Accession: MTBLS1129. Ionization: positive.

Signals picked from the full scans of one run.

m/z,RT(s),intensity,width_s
651.273,125,5.2e3,2
290.165,125,3.5e3,2
345.116,125,9.5e3,2
586.767,125,3.3e3,2
434.736,125,3.2e3,2
427.141,125,1.7e4,2
425.249,125,4.7e3,2
440.212,125,4.7e3,2
403.717,126,1.3e4,2
510.253,126,7.6e3,2
353.154,126,3.5e3,2
422.689,126,3.3e3,2
598.274,126,8.4e3,2
521.285,126,3.5e3,2
347.862,126,9.6e3,2
410.876,126,3.7e3,3
218.109,127,2.1e4,2
344.603,127,7.3e3,2
195.123,127,6.6e3,2
393.229,127,3.2e3,3
218.974,127,4.3e3,14
272.936,127,5.8e3,5
165.047,128,6.4e3,45
367.703,128,5.5e3,2
367.955,128,4.9e3,1
489.936,128,3.7e3,3
279.092,128,7.5e3,9
252.071,128,5.6e3,2
368.856,128,4.7e3,2
453.556,128,4.3e3,2
604.772,128,3.3e3,3
189.121,128,3.1e3,2
274.965,128,3.1e3,4
423.143,129,1.0e4,2
406.202,129,1.0e4,2
315.191,129,3.8e3,3
494.085,129,3.2e3,3
425.174,129,3.1e3,2
409.146,129,2.0e4,2
347.851,129,1.4e4,2
128.019,129,1.3e4,107
247.128,129,9.6e3,2
521.269,129,9.6e3,2
779.332,129,8.0e3,2
325.668,129,6.1e3,2
801.312,129,4.5e3,2
401.159,129,4.4e3,2
420.136,129,3.7e3,2
592.899,129,3.7e3,3
494.252,129,3.4e3,2
333.213,130,1.1e4,2
642.058,130,9.1e3,2
154.990,130,5.1e3,166
315.849,130,4.9e3,2
201.124,130,4.1e3,3
173.128,130,3.5e3,2
422.053,130,2.3e4,2
633.323,130,1.8e4,3
267.169,130,1.6e4,2
642.311,130,1.4e4,2
514.050,130,1.1e4,2
422.554,130,1.0e4,3
513.849,130,8.9e3,2
533.329,130,8.0e3,1
388.223,130,6.0e3,2
473.272,130,5.5e3,2
514.451,130,5.3e3,3
642.811,130,5.0e3,3
651.795,130,4.5e3,2
843.090,130,4.3e3,2
638.316,130,3.8e3,2
507.062,131,1.1e4,3
514.249,131,7.8e3,3
442.277,131,6.4e3,2
390.204,131,5.0e3,2
143.117,131,3.2e3,3
236.999,131,4.1e3,8
243.130,131,3.4e3,3
218.151,131,6.0e3,34
380.636,131,4.7e3,3
630.806,131,4.4e3,2
355.676,131,3.2e3,2
207.110,132,1.3e4,3
284.168,132,7.9e3,3
380.630,132,4.7e3,2
374.181,132,4.2e3,2
147.035,132,3.3e3,30
384.557,132,7.2e3,2
336.630,132,6.0e3,2
375.195,132,4.3e3,2
331.840,132,3.8e3,2
172.134,132,3.4e3,2
168.024,132,3.3e3,17
257.979,132,6.4e3,13
201.044,132,4.2e3,2
364.719,132,9.0e3,1
272.936,132,6.3e3,5
444.875,132,3.3e3,2
402.188,133,1.0e4,2
460.231,133,3.4e3,2
386.702,133,1.6e4,2
403.564,133,5.9e3,2
334.159,133,3.6e3,2
297.169,133,2.3e4,2
345.213,133,1.7e4,2
417.245,133,8.2e3,2
524.759,133,3.8e3,3
384.185,134,1.4e4,2
373.197,134,1.0e4,1
729.414,134,7.5e3,2
356.206,134,4.6e3,3
561.284,134,3.3e3,2
442.718,134,3.2e3,3
301.077,134,3.1e3,11
430.705,134,1.9e4,2
517.262,134,1.5e4,2
630.342,134,5.5e3,2
79.020,134,3.5e3,3
600.798,134,1.1e4,2
600.550,134,7.7e3,2
420.739,134,5.4e3,2
236.070,134,4.9e3,4
391.691,134,3.5e3,2
601.303,134,3.1e3,2
405.508,135,2.1e4,2
664.246,135,1.0e4,2
661.237,135,1.0e4,3
607.758,135,1.0e4,2
426.708,135,5.8e3,2
613.771,135,5.0e3,2
607.295,135,5.0e3,2
629.743,135,4.9e3,2
323.124,135,4.9e3,2
703.730,135,4.1e3,2
618.751,135,1.1e4,2
599.773,135,9.4e3,2
424.698,135,4.8e3,2
412.830,135,3.2e3,2
661.243,135,9.6e3,3
406.176,135,4.8e3,3
391.228,136,9.0e3,2
318.173,136,5.4e3,3
270.191,136,4.6e3,2
262.133,136,1.5e4,4
392.698,136,1.0e4,2
462.227,136,8.6e3,2
470.231,136,7.8e3,2
309.695,136,7.8e3,2
364.719,136,6.9e3,2
588.369,136,4.6e3,2
746.439,136,4.5e3,2
475.287,136,3.9e3,2
484.888,136,3.7e3,2
726.822,136,3.1e3,2
262.136,137,1.5e4,2
318.178,137,5.6e3,3
715.833,137,4.2e3,2
604.286,137,3.3e3,2
327.522,137,3.3e3,2
543.954,137,9.8e3,2
327.170,137,8.2e3,2
615.381,137,5.0e3,2
419.888,137,4.8e3,2
516.312,137,4.3e3,2
417.702,137,3.3e3,3
364.179,138,7.2e3,2
340.684,138,6.4e3,3
372.711,138,3.1e3,2
239.149,138,1.3e4,2
358.178,138,7.0e3,2
277.103,138,3.6e3,2
446.259,138,3.2e3,8
298.098,138,1.3e4,3
297.921,138,1.0e4,2
136.061,138,5.0e3,7
230.138,138,4.7e3,4
398.716,138,4.0e3,3
396.891,138,8.8e3,2
272.933,138,6.7e3,13
361.890,138,6.6e3,2
70.013,138,5.0e3,106
364.957,138,3.7e3,2
408.735,138,3.3e3,2
353.218,138,3.1e3,4
375.186,139,5.5e3,2
443.756,139,4.3e3,2
569.321,139,3.6e3,2
401.251,139,9.2e3,2
279.096,139,6.6e3,3
236.073,139,5.4e3,6
423.259,139,4.4e3,2
479.251,139,3.6e3,3
634.340,139,3.2e3,1
346.221,140,1.1e4,2
351.611,140,1.0e4,2
243.682,140,6.7e3,2
601.365,140,3.2e3,2
227.078,140,9.2e3,2
430.726,140,8.6e3,2
292.171,140,6.2e3,2
373.000,140,5.0e3,2
474.256,140,3.8e3,3
437.754,140,3.4e3,2
159.091,140,2.0e4,2
178.135,140,1.7e4,2
132.081,140,1.6e4,2
117.057,140,1.6e4,2
115.054,140,1.5e4,2
289.049,140,1.4e4,2
188.318,140,1.4e4,1
130.065,140,1.0e4,2
142.064,140,9.6e3,2
306.039,140,6.3e3,2
145.083,140,6.0e3,1
243.044,140,5.9e3,2
229.152,140,4.6e3,5
160.076,140,4.5e3,2
359.228,140,3.5e3,2
329.192,141,4.0e3,3
590.059,141,9.5e3,3
472.253,141,5.0e3,3
594.806,141,3.7e3,2
590.816,141,3.4e3,3
472.655,141,3.3e3,3
480.242,141,3.1e3,2
590.310,142,1.4e4,2
708.357,142,1.3e4,2
566.893,142,1.0e4,2
708.106,142,9.8e3,2
567.090,142,8.7e3,2
566.689,142,7.4e3,2
471.048,142,7.1e3,3
588.556,142,6.9e3,2
472.450,142,5.5e3,2
567.293,142,5.2e3,2
588.302,142,5.1e3,3
574.479,142,4.8e3,3
350.179,142,4.5e3,2
574.681,142,4.1e3,2
717.851,142,3.8e3,2
590.808,142,3.6e3,3
627.799,142,3.5e3,2
718.097,142,3.2e3,2
599.795,142,3.2e3,2
453.205,142,3.1e3,2
470.847,142,5.4e3,3
471.250,142,5.1e3,2
574.276,142,3.6e3,2
416.189,142,3.5e3,2
456.477,142,3.2e3,2
529.271,142,3.2e3,2
456.725,142,3.1e3,4
352.203,142,8.5e3,2
410.225,142,8.2e3,2
386.628,142,6.8e3,2
734.304,142,5.5e3,2
475.480,142,3.8e3,2
533.289,142,3.4e3,2
416.441,142,3.4e3,2
274.588,142,3.1e3,2
441.331,143,6.2e3,2
221.169,143,5.2e3,1
169.045,143,4.4e3,86
335.855,143,3.8e3,2
577.265,143,1.1e4,2
139.018,143,9.8e3,117
435.235,143,1.1e4,3
118.122,143,5.9e3,14
435.735,143,4.7e3,2
281.110,143,3.8e3,3
417.875,143,3.7e3,2
371.627,143,1.2e4,2
704.300,143,1.1e4,2
435.485,143,1.0e4,2
579.976,143,5.4e3,2
351.729,143,5.0e3,2
334.642,143,3.4e3,2
438.255,144,8.3e3,2
507.761,144,3.6e3,3
437.261,144,1.4e4,2
126.990,144,4.6e3,76
493.253,144,3.5e3,3
507.514,144,3.3e3,3
414.232,144,1.1e4,2
492.576,144,4.9e3,2
218.974,144,4.5e3,8
394.587,144,4.2e3,2
542.798,144,3.9e3,2
370.540,144,3.2e3,2
255.945,145,1.3e4,50
488.729,145,4.1e3,2
261.143,145,1.8e4,2
442.557,145,1.1e4,2
389.546,145,1.0e4,2
583.811,145,4.6e3,2
504.779,145,3.2e3,2
513.257,145,8.1e3,2
344.856,145,6.3e3,2
372.546,145,5.6e3,2
676.335,145,5.5e3,2
676.083,145,3.7e3,2
443.231,145,3.4e3,2
423.744,146,1.0e4,2
298.042,146,5.3e3,10
558.295,146,4.3e3,2
558.040,146,4.0e3,3
472.230,146,3.4e3,2
696.346,146,1.1e4,2
477.218,146,8.6e3,2
488.568,146,4.6e3,2
358.167,146,3.2e3,2
439.721,146,3.1e3,2
475.917,146,2.4e4,2
321.130,146,4.9e3,2
366.874,146,4.8e3,2
339.202,146,4.3e3,2
300.199,146,4.1e3,2
366.676,146,3.9e3,2
431.537,146,3.1e3,2
400.556,147,1.4e4,2
627.322,147,9.8e3,2
686.317,147,8.6e3,2
362.637,147,6.0e3,2
431.208,147,4.3e3,2
401.235,147,4.0e3,3
466.775,147,3.3e3,2
586.289,147,6.2e3,2
504.936,147,6.1e3,2
391.194,147,5.3e3,2
155.154,147,4.4e3,2
619.260,147,3.9e3,2
403.847,147,3.2e3,2
279.092,147,7.1e3,10
526.934,147,6.6e3,2
626.790,147,3.2e3,2
553.257,147,3.2e3,3
687.317,148,2.0e4,2
471.198,148,1.9e4,2
452.546,148,7.9e3,2
353.906,148,6.6e3,2
480.279,148,4.8e3,2
406.559,148,4.6e3,2
706.292,148,4.1e3,2
483.844,148,3.8e3,2
354.152,148,3.5e3,2
455.749,148,5.6e3,2
456.001,148,5.4e3,2
401.894,148,4.3e3,2
434.876,148,4.0e3,2
402.235,148,3.5e3,2
356.176,148,4.1e3,4
302.190,148,3.6e3,2
395.737,148,3.1e3,2
474.235,149,6.3e3,4
355.927,149,5.8e3,2
449.864,149,5.4e3,2
236.073,149,4.4e3,7
630.563,149,4.2e3,2
461.583,149,4.0e3,2
147.035,149,3.6e3,17
630.812,149,5.9e3,2
301.119,149,5.9e3,4
477.561,149,5.9e3,2
570.544,149,4.0e3,2
129.979,149,3.8e3,96
424.897,149,3.5e3,2
730.345,149,3.1e3,2
384.772,149,7.2e3,2
370.212,149,7.0e3,2
393.727,149,4.5e3,2
752.331,149,4.1e3,2
554.809,149,3.9e3,2
570.291,149,3.8e3,2
771.871,150,7.5e3,2
514.916,150,6.7e3,2
532.890,150,6.5e3,1
505.263,150,6.0e3,2
174.022,150,5.9e3,2
490.780,150,5.3e3,2
399.921,150,4.4e3,2
507.926,150,4.2e3,2
400.173,150,3.3e3,2
379.713,150,2.1e4,2
760.881,150,2.1e4,3
779.860,150,9.0e3,3
507.599,150,4.7e3,3
335.203,150,3.6e3,1
218.977,150,3.8e3,3
465.236,150,3.5e3,3
445.247,151,1.6e4,2
391.553,151,1.4e4,2
501.771,151,1.3e4,2
709.331,151,9.6e3,2
586.823,151,8.0e3,2
485.872,151,4.8e3,2
404.203,151,4.0e3,2
198.941,151,1.8e4,1
188.919,151,1.2e4,1
231.910,151,1.0e4,5
605.802,151,8.1e3,1
